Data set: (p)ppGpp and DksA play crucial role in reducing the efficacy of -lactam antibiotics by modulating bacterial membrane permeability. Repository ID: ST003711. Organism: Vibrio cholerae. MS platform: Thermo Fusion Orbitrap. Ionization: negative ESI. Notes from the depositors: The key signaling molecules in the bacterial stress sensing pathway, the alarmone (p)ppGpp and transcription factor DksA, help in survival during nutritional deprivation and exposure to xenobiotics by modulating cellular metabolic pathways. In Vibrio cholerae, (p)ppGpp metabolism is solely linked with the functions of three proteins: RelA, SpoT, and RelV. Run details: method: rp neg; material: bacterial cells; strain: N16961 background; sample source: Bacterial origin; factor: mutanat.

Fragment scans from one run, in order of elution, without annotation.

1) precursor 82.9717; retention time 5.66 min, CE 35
53.7798 99 | 75.8424 100

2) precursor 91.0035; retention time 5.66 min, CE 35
50.6238 96 | 51.6514 78 | 52.4723 83 | 54.5504 88 | 55.9688 77 | 57.8675 76 | 72.6763 86 | 72.9067 76
75.6663 100 | 77.7571 75 | 84.1990 75

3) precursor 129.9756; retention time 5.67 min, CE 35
56.0903 1 | 61.9880 100 | 72.9017 1 | 90.1739 1 | 98.1528 1 | 110.8612 1

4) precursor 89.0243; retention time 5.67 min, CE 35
58.0563 18 | 59.0133 16 | 63.1151 17 | 64.3484 18 | 70.3572 15 | 73.6991 16 | 89.0241 100

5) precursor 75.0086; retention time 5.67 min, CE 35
53.9181 16 | 54.3747 16 | 56.3519 18 | 57.9749 17 | 63.4412 17 | 66.1797 18 | 68.1160 16 | 75.0084 100

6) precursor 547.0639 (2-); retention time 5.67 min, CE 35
63.8925 25 | 69.6493 26 | 78.9585 100 | 84.3981 26 | 112.1702 23 | 121.5461 24 | 137.5027 25 | 153.2906 24
157.3912 26 | 216.0884 25 | 263.1327 29 | 293.7124 27 | 323.3607 29 | 331.3127 24 | 341.4012 29 | 418.3398 29
482.1756 27 | 547.0624 75

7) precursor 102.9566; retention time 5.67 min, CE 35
56.4758 86 | 73.9740 94 | 81.5379 93 | 85.9065 94 | 93.2016 85 | 101.0929 100

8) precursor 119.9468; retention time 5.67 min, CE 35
61.9881 100 | 73.9694 7 | 76.9182 8 | 78.9264 7 | 79.9709 7 | 84.0296 7 | 106.0685 6

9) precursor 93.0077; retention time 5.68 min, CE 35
53.4862 92 | 55.7660 94 | 57.6422 87 | 58.6023 91 | 64.0541 100 | 64.6936 87 | 68.7424 91 | 70.0311 99
70.1175 88

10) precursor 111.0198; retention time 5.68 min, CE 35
51.3454 73 | 67.4417 71 | 73.9067 78 | 81.5189 67 | 81.7918 67 | 99.8389 100 | 111.0196 96

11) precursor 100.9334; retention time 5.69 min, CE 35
52.7264 73 | 58.0401 76 | 63.5705 75 | 66.1443 86 | 68.5346 78 | 72.3879 87 | 80.1939 100 | 91.5931 94
92.2108 91

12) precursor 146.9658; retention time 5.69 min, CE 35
61.9880 100

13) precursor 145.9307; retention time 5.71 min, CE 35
53.2679 23 | 61.9878 100 | 69.1730 23 | 81.4530 27 | 95.2346 29 | 101.0602 31 | 122.5134 23 | 140.1031 23

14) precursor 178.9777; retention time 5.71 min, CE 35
78.9959 19 | 90.9976 90 | 97.0836 20 | 129.9857 21 | 134.9876 100

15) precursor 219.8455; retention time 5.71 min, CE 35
79.0578 90 | 85.0649 94 | 86.9575 97 | 87.0125 100 | 103.9707 98

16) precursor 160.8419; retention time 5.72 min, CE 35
55.9784 37 | 72.9316 42 | 83.9648 40 | 94.1255 41 | 160.8416 100

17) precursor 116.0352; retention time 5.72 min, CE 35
60.0216 31 | 89.0698 40 | 99.9252 100 | 101.0827 33

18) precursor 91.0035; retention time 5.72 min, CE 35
58.9001 100 | 62.8996 75 | 83.0613 81 | 86.0747 80

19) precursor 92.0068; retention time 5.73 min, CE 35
62.4074 91 | 65.8791 95 | 68.5057 90 | 71.0035 94 | 71.0599 100

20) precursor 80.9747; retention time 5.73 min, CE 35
52.6458 100 | 56.2732 94 | 62.8853 95 | 66.0607 84 | 69.3410 88 | 69.6637 75 | 72.3576 88

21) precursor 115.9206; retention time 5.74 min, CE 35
59.9438 49 | 60.6725 52 | 61.5844 48 | 87.6963 55 | 96.4223 63 | 99.3045 58 | 99.9252 97 | 115.9200 100

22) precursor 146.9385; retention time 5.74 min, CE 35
61.9881 100

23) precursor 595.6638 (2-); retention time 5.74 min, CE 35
59.9565 8 | 62.5026 8 | 78.9588 36 | 96.9693 10 | 111.0193 8 | 119.9465 8 | 158.9249 11 | 169.7560 8
272.9572 12 | 292.4551 7 | 305.0178 8 | 323.0280 8 | 384.9837 10 | 402.9943 14 | 508.1032 8 | 595.6630 100
931.8018 9 | 1150.1271 8

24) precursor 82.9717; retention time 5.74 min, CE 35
62.5380 100 | 66.3519 90 | 68.8643 88 | 69.0019 94 | 74.0049 94 | 74.1592 86

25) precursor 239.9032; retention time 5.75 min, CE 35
58.9535 88 | 86.9941 93 | 143.1465 83 | 204.0203 100

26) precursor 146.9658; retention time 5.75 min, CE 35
61.9880 100

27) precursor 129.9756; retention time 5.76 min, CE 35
50.1427 1 | 61.9880 100 | 76.4433 1 | 90.1381 1 | 92.4460 1 | 102.0011 1 | 110.0502 1

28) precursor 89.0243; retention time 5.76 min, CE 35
50.2652 17 | 60.1183 16 | 62.5870 14 | 62.7328 16 | 70.5234 14 | 89.0241 100

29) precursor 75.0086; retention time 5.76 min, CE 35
50.9777 19 | 52.7128 22 | 55.3269 20 | 58.2280 19 | 75.0084 100

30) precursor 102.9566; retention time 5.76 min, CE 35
57.4975 99 | 69.6812 89 | 96.3759 89 | 97.0683 100
